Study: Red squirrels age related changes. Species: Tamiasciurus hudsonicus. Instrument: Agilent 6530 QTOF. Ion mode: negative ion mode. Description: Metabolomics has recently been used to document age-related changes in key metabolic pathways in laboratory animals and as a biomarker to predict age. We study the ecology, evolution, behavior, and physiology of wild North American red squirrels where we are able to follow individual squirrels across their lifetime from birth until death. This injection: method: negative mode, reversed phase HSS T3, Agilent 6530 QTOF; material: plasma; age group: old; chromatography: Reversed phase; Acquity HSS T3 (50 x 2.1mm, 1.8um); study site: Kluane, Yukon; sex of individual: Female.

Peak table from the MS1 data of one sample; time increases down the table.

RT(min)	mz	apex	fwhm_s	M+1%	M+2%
6.59	242.944	1.2e3	17	-	-
6.60	317.076	2.9e3	5	-	-
6.61	307.046	1.8e3	5	-	-
6.61	162.839	3.6e3	13	-	-
6.62	363.123	2.2e3	5	-	-
6.65	301.090	1.8e3	5	-	-
6.66	164.836	1.3e3	12	-	-
6.66	233.043	4.7e3	5	-	-
6.66	223.014	3.1e3	5	-	-
6.66	59.015	1.8e3	4	-	-
6.73	283.134	4.2e3	6	24	-
6.73	361.150	3.7e3	7	32	-
6.73	403.093	1.9e3	5	24	32
6.73	239.143	1.5e3	5	-	-
6.74	381.111	4.1e3	5	23	41
6.74	413.122	3.2e3	5	27	-
6.76	265.076	1.7e3	8	-	-
6.78	377.101	2.4e3	5	-	-
6.79	387.130	2.5e3	5	25	-
6.79	179.055	2.2e3	8	-	-
6.81	241.118	4.1e3	5	-	-
6.82	283.083	2.3e3	6	-	-
6.84	379.115	2.1e3	4	-	-
6.84	389.145	1.5e3	5	-	-
6.86	242.945	1.2e3	15	-	-
6.87	131.071	2.1e3	6	-	-
6.87	192.067	2.1e3	5	-	-
6.90	553.193	1.2e3	4	37	-
6.93	361.150	1.6e3	8	-	-
6.98	172.097	2.5e3	5	-	-
7.05	163.039	4.2e3	5	9	-
7.09	207.011	2.1e3	6	-	-
7.14	257.819	1.9e3	26	-	-
7.19	199.008	5.5e3	19	-	-
7.21	375.166	6.0e3	5	24	-
7.21	206.081	1.3e3	8	-	-
7.22	365.138	5.6e3	5	21	35
7.22	207.049	2.0e3	25	-	-
7.23	223.014	1.5e3	6	-	-
7.24	233.043	4.9e3	5	13	-
7.31	215.033	1.3e3	68	-	-
7.32	163.040	1.4e3	6	-	-
7.42	174.956	6.3e3	220	-	-
7.43	361.150	1.2e3	6	21	-
7.48	179.045	1.7e3	6	-	-
7.52	207.057	2.1e3	8	-	-
7.53	179.051	1.4e3	7	-	-
7.55	199.097	3.5e3	5	-	-
7.55	403.093	2.6e3	5	24	31
7.55	181.086	1.5e3	4	-	-
7.56	413.121	5.7e3	5	24	-
7.56	204.066	4.9e3	5	-	-
7.56	205.065	1.7e3	9	-	-
7.56	435.103	1.3e3	5	-	-
7.61	208.061	3.0e3	6	-	-
7.61	132.867	1.9e3	293	-	-
7.64	495.187	1.7e3	7	-	-
7.64	233.020	1.6e3	6	-	-
7.65	222.990	1.7e3	6	-	-
7.65	225.112	1.3e3	5	-	-
7.65	250.009	1.2e3	6	-	-
7.66	140.986	3.7e3	295	-	-
7.66	245.094	1.2e3	6	-	-
7.67	433.208	6.6e3	4	20	-
7.67	423.179	4.9e3	5	20	28
7.68	337.150	3.3e3	6	-	-
7.74	421.137	2.0e3	4	-	-
7.74	375.132	1.3e3	4	-	-
7.79	242.944	1.4e3	59	-	-
7.79	181.017	1.2e3	6	-	-
7.81	144.046	2.7e3	6	-	-
7.86	186.113	3.7e3	5	-	-
7.89	215.092	1.8e3	6	-	-
7.89	279.123	1.5e3	5	-	-
7.91	143.071	3.5e3	8	12	-
7.94	336.109	1.6e3	5	-	-
7.95	525.198	2.5e3	5	34	-
7.95	178.977	2.5e3	220	-	-
7.96	498.258	1.4e3	3	-	-
7.97	224.057	1.7e3	7	-	-
8.01	353.041	1.2e3	5	-	-
8.01	363.070	2.5e3	6	25	-
8.01	179.055	1.5e3	52	-	-
8.02	197.022	1.9e3	43	-	-
8.04	257.819	1.8e3	53	-	-
8.06	377.135	2.8e3	4	26	-
8.06	255.822	2.1e3	48	-	-
8.07	196.025	2.9e3	6	-	-
8.08	337.149	1.6e3	7	-	-
8.11	313.082	1.2e3	5	-	-
8.16	401.182	1.9e3	6	-	-
8.18	102.957	1.5e3	58	-	-
8.20	164.927	1.9e3	25	-	-
8.21	361.150	3.5e3	5	23	-
8.24	205.839	2.2e3	80	-	-
8.33	303.108	3.0e3	24	-	-
8.34	242.944	1.4e3	38	-	-
8.39	222.001	2.2e3	8	-	-
8.39	575.198	2.2e3	4	-	-
8.40	202.109	4.5e3	6	-	-
8.40	205.011	2.5e3	8	-	-
8.41	297.038	7.9e3	5	18	-
8.41	194.983	2.8e3	8	-	-
8.44	215.092	5.5e3	4	11	-
8.44	467.190	1.8e3	5	22	-
8.45	245.049	1.8e3	13	-	-
8.46	365.137	6.0e3	7	22	40
8.46	195.063	3.0e3	5	-	-
8.53	367.149	2.8e3	5	-	-
8.54	377.181	3.9e3	7	19	-
8.55	179.053	1.3e3	11	-	-
8.56	207.930	1.3e3	99	-	-
8.57	171.066	2.0e3	7	-	-
8.57	174.055	1.4e3	4	-	-
8.60	471.076	2.3e3	3	-	-
8.61	771.218	2.5e3	3	-	-
8.61	482.112	1.2e3	3	-	-
8.62	475.092	4.0e3	10	-	-
8.62	491.063	1.6e3	9	28	29
8.62	543.081	1.2e3	3	-	-
8.62	385.115	1.6e3	7	-	-
8.63	775.228	3.3e3	7	-	-
8.63	415.128	1.6e3	9	-	-
8.63	894.812	1.6e3	5	-	-
8.63	435.165	1.5e3	7	30	-
8.65	391.140	4.8e3	6	22	-
8.65	819.143	3.7e3	7	65	23
8.65	473.006	2.2e3	10	31	-
8.65	443.107	1.7e3	6	-	-
8.65	347.305	1.7e3	6	-	-
8.65	729.232	1.5e3	6	-	-
8.65	383.281	1.2e3	7	-	-
8.65	755.246	1.2e3	5	51	-
8.66	143.086	5.1e3	6	13	-
8.66	693.623	4.7e3	4	-	-
8.66	471.008	3.4e3	10	-	-
8.66	283.134	2.9e3	7	-	-
8.66	221.133	2.8e3	6	24	-
8.66	408.130	2.1e3	6	25	-
8.66	445.064	1.3e3	6	-	-
8.67	521.239	1.9e3	5	36	-
8.67	776.229	1.8e3	7	-	-
8.67	791.200	1.4e3	7	-	-
8.67	783.174	1.4e3	5	-	-
8.68	509.971	4.2e3	6	25	-
8.68	779.247	1.8e3	8	55	-
8.69	175.097	2.1e3	6	-	-
8.69	441.122	1.8e3	8	-	-
8.69	843.218	1.2e3	8	-	-
8.70	781.223	4.5e3	4	41	-
8.70	479.113	1.6e3	10	-	-
8.70	565.987	1.4e3	9	36	73
8.71	783.187	1.6e3	9	-	-
8.71	476.093	1.3e3	6	-	-
8.72	481.109	4.8e3	6	25	-
8.72	543.081	1.3e3	5	34	-
8.72	157.086	1.2e3	8	-	-
8.73	471.076	2.7e3	6	22	39
8.74	537.200	1.2e3	3	-	-
8.75	201.112	1.8e3	7	-	-
8.77	333.155	1.4e3	5	-	-
8.77	204.066	6.0e3	5	10	-
8.84	145.087	1.4e3	9	-	-
8.87	255.822	2.2e3	18	-	-
8.87	151.040	1.6e3	5	-	-
8.88	143.071	2.5e3	8	-	-
8.88	197.022	1.2e3	17	-	-
8.90	236.093	4.9e3	5	14	-
8.90	217.107	2.2e3	8	-	-
8.92	359.127	3.3e3	5	21	-
8.92	242.942	1.4e3	8	-	-
8.94	349.107	1.4e3	4	-	-
8.97	325.093	1.8e3	4	-	-
8.97	287.063	1.2e3	8	-	-
8.98	249.080	2.3e3	11	-	-
9.04	159.103	3.1e3	5	-	-
9.06	477.107	2.5e3	5	-	-
9.06	450.138	2.2e3	4	-	-
9.07	717.288	7.0e3	4	41	13
9.07	483.124	3.3e3	5	28	-
9.07	473.093	2.1e3	6	-	-
9.07	386.126	1.9e3	6	-	-
9.07	509.988	1.5e3	4	-	-
9.07	348.319	1.4e3	4	-	-
9.07	475.020	1.4e3	4	32	-
9.07	785.233	1.4e3	3	-	-
9.07	775.245	1.3e3	3	43	48
9.07	507.991	1.3e3	5	-	-
9.07	405.109	6.9e3	6	21	36
9.07	473.022	2.2e3	3	-	-
9.07	730.306	1.7e3	4	-	-
9.19	197.024	1.4e3	10	-	-
9.20	375.166	1.6e3	4	20	-
9.21	365.137	1.4e3	3	-	-
9.22	207.051	1.9e3	150	-	-
9.29	363.181	1.3e3	3	-	-
9.38	235.925	1.2e3	34	-	-
9.42	262.115	1.3e3	4	-	-
9.42	425.183	2.9e3	4	-	-
9.47	349.105	2.0e3	6	23	39
